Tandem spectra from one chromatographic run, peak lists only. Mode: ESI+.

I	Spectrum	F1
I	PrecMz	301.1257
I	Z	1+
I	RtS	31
'150.1591','0.02'
'155.0724','0.02'
'166.9201','0.02'
'181.9660','0.02'
'301.1256','1.00'

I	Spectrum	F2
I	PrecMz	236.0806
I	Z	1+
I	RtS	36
'155.0702','0.34'
'163.0302','0.13'
'169.9327','0.16'
'183.9148','0.25'
'201.9227','0.23'
'203.9383','0.20'
'213.9224','1.00'
'214.9268','0.11'
'231.9326','0.14'
'236.0805','0.38'

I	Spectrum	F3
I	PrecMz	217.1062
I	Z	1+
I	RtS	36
'83.0497','0.09'
'89.0602','0.05'
'101.0601','0.08'
'111.0443','0.33'
'129.0547','0.12'
'155.0702','0.69'
'156.0758','0.08'
'173.0808','0.42'
'194.9434','0.21'
'217.1054','1.00'

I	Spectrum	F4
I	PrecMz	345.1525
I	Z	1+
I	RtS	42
'101.0365','0.04'
'155.0722','0.18'
'173.0826','0.14'
'185.8551','0.04'
'232.9307','0.06'
'259.0706','0.04'
'274.9459','0.04'
'307.0482','0.04'
'345.1513','1.00'

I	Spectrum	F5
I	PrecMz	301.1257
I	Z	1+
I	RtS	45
'89.0610','0.02'
'155.0723','0.03'
'185.0837','0.04'
'186.0928','0.18'
'221.0585','0.43'
'222.0649','0.05'
'223.0595','0.19'
'278.8983','0.03'
'301.1254','1.00'

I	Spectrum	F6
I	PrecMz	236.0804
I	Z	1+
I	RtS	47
'155.0702','0.31'
'163.0275','0.11'
'169.9330','0.20'
'183.9118','0.24'
'201.9227','0.25'
'203.9386','0.18'
'213.9224','1.00'
'219.9337','0.11'
'231.9336','0.20'
'236.0805','0.33'

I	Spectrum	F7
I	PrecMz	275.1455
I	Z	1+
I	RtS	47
'87.0450','0.03'
'155.0720','0.04'
'215.9859','0.03'
'234.9563','0.04'
'253.8832','0.05'
'275.1457','1.00'

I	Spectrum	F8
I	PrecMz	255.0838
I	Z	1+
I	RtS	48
'84.9610','0.40'
'89.0606','0.20'
'140.0682','0.78'
'195.1397','0.24'
'200.9212','0.34'
'213.9226','1.00'
'228.9165','0.15'
'231.9374','0.32'
'232.9303','0.17'
'250.9425','0.16'

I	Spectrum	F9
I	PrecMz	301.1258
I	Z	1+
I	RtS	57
'111.9524','0.02'
'278.9003','0.04'
'284.0786','0.02'
'285.2462','0.03'
'299.2090','0.02'
'301.1252','1.00'

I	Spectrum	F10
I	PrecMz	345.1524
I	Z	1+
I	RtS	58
'111.0452','0.04'
'120.8544','0.03'
'132.8681','0.03'
'155.0721','0.16'
'173.0821','0.07'
'281.0839','0.03'
'322.8669','0.05'
'328.8662','0.03'
'345.1521','1.00'

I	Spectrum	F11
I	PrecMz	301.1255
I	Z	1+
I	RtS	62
'93.0705','0.02'
'155.0715','0.03'
'269.9178','0.02'
'301.1251','1.00'

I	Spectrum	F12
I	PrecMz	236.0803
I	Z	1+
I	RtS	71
'155.0700','0.35'
'163.0274','0.14'
'169.9327','0.17'
'183.9120','0.22'
'201.9223','0.24'
'203.9384','0.18'
'213.9223','1.00'
'214.0854','0.12'
'231.9366','0.16'
'236.0804','0.46'

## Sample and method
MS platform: Q Exactive
Preparation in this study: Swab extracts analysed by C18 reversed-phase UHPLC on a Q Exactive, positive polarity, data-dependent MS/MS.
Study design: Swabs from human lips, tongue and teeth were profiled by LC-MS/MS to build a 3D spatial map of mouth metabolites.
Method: C18 RP-UHPLC, Q Exactive, positive mode
Run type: standard
Project: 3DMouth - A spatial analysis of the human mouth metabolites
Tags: Human, Swab, Mouth, Teeth
Accession: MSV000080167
